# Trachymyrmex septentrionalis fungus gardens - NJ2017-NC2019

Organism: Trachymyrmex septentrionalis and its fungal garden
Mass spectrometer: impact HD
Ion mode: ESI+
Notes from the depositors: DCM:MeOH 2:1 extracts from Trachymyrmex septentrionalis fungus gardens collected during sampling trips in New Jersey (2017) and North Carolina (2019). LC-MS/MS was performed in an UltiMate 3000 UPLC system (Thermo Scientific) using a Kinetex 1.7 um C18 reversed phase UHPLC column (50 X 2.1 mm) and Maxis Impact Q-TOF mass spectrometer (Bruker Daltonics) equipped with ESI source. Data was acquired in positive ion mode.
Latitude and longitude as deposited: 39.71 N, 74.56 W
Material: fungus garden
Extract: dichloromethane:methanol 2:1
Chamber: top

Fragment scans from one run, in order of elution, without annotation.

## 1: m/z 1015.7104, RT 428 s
over 50%: [1013.7029,1015.7113]
5 to 20%: [869.6194,885.5850,886.5787,913.6096,927.6133,928.6233,1011.7234,1012.6918]

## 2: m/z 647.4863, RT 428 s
over 50%: [647.4863]
5 to 20%: [221.0979,331.2137,333.2316,335.2108,391.2382,515.3311,516.3373,517.3446,645.4720]

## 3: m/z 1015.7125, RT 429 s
over 50%: [1015.7133]
20 to 50%: [1013.7097]
5 to 20%: [841.5869,855.6051,859.5912,885.5693,887.5943,927.6172,1011.7002,1012.6906]

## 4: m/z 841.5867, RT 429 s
over 50%: [841.5821]
5 to 20%: [212.1486,319.2141,545.3422,547.3609,711.4474,713.4587,714.4619,839.5795]
up to 5%: [823.5800]

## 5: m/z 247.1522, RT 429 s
over 50%: [124.0608]
20 to 50%: [148.0651]
5 to 20%: [83.0289,107.0322,125.0642,165.0942]
up to 5%: [149.0676]

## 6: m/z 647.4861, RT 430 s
over 50%: [647.4856]
5 to 20%: [331.2150,333.2306,335.2099,391.2396,515.3317,517.3475,645.4727]
up to 5%: [207.0818,516.3364]

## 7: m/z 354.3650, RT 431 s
over 50%: [354.3645]
5 to 20%: [312.3157,352.3482]
up to 5%: [102.0639,109.0772,116.0808,144.1152,184.0500,313.3187]

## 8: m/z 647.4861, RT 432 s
over 50%: [647.4859]
20 to 50%: [645.4703]
5 to 20%: [333.2305,335.2098,391.2392,517.3470]
up to 5%: [251.1108,313.2625,349.2259,515.3291]

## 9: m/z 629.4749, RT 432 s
over 50%: [627.4600,629.4752]
20 to 50%: [319.2143,331.2151]
5 to 20%: [320.2187,321.2302,332.2163,333.2292,349.2278,411.3564]

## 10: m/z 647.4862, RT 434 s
over 50%: [645.4694,647.4857]
20 to 50%: [251.1107,335.2108]
5 to 20%: [237.0948,311.2867,333.2300,349.2255,391.2428,517.3458]

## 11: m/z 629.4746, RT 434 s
over 50%: [319.2143,627.4583,629.4745]
20 to 50%: [331.2141,333.2311]
5 to 20%: [320.2191,321.2298,332.2167,349.2266,411.3550]

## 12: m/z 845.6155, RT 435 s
over 50%: [715.4766,845.6163]
20 to 50%: [212.1472,716.4846,843.5995]
5 to 20%: [531.3640,673.4634,713.4557,827.6047,842.5922]

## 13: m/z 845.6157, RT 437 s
over 50%: [715.4756,843.5980,845.6143]
20 to 50%: [713.4607,716.4802]
5 to 20%: [212.1471,531.3619,714.4645,827.6077,842.5943]

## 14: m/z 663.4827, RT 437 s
over 50%: [383.2369,491.3712,507.3651,661.4968,663.4807]
20 to 50%: [109.0731,155.0846,263.2249,492.3702,563.3901]

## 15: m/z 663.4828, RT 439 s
over 50%: [491.3691,661.4984]
20 to 50%: [109.0734,229.1304,383.2351,492.3713,495.2639,507.3637,660.5140,663.4763]

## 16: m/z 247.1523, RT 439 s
over 50%: [124.0606]
5 to 20%: [107.0314,125.0660,148.0636,165.0915]
up to 5%: [83.0293]

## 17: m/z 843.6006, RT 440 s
over 50%: [713.4622,843.5975]
20 to 50%: [714.4653,715.4747,841.6140]
5 to 20%: [529.3455,545.3431,716.4818,825.5864,840.6003]

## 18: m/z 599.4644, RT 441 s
over 50%: [319.2137]
20 to 50%: [320.2168,321.2290]
5 to 20%: [322.2307,411.3560,412.3598,599.4631]
up to 5%: [303.2159,317.1989,597.4510]

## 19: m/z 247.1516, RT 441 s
over 50%: [124.0612]
20 to 50%: [148.0640]
5 to 20%: [83.0289,107.0333,125.0641,189.0971]
up to 5%: [165.0943]

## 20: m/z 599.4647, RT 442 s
over 50%: [319.2140]
20 to 50%: [320.2171,321.2308,411.3552]
5 to 20%: [412.3593,599.4619]
up to 5%: [303.2173,322.2311,596.5976,597.4741]

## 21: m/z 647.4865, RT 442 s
over 50%: [559.3957,645.4700,647.4871]
20 to 50%: [207.0809,221.0986,237.0956,251.1109,263.1117,407.2729,560.3988]

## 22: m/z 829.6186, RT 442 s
over 50%: [827.6042,829.6176]
5 to 20%: [319.2145,529.3494,531.3621,655.4982,826.5898]
up to 5%: [530.3527,532.3623,657.5065]

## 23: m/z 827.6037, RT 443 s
over 50%: [827.6042]
20 to 50%: [825.5873]
5 to 20%: [319.2170,529.3496,531.3622,655.4948]
up to 5%: [279.2204,530.3431,532.3734,657.5018]

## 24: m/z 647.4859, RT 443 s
over 50%: [559.3975,647.4841]
20 to 50%: [207.0818,221.0975,277.1276,407.2731,519.3596,560.4012,645.4705]
5 to 20%: [237.0933]

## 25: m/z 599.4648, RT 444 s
over 50%: [319.2140,411.3564]
20 to 50%: [412.3589]
5 to 20%: [320.2178,321.2288,597.4402,599.4648]
up to 5%: [312.3148,596.5963,597.4894]

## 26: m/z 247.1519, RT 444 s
over 50%: [124.0614]
20 to 50%: [148.0643]
5 to 20%: [107.0324,165.0921]
up to 5%: [83.0283,125.0664,146.0734,149.0661,189.0934]

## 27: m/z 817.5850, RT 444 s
over 50%: [815.5826,817.5846]
20 to 50%: [184.0538,223.0771,507.3627]
5 to 20%: [109.0732,207.0822,279.2185,491.3713,814.5974]

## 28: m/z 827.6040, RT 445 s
over 50%: [827.6033]
20 to 50%: [825.5873]
5 to 20%: [319.2146,529.3471,531.3617,655.4970]
up to 5%: [530.3493,532.3658,653.4777,824.5942]

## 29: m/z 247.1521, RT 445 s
over 50%: [124.0616]
5 to 20%: [107.0329,148.0640,165.0919]
up to 5%: [83.0302,125.0665]

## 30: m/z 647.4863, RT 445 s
over 50%: [647.4866]
20 to 50%: [207.0836,221.0986,519.3640,559.3975,645.4647]
5 to 20%: [251.1122,391.2369,407.2669,520.3654]
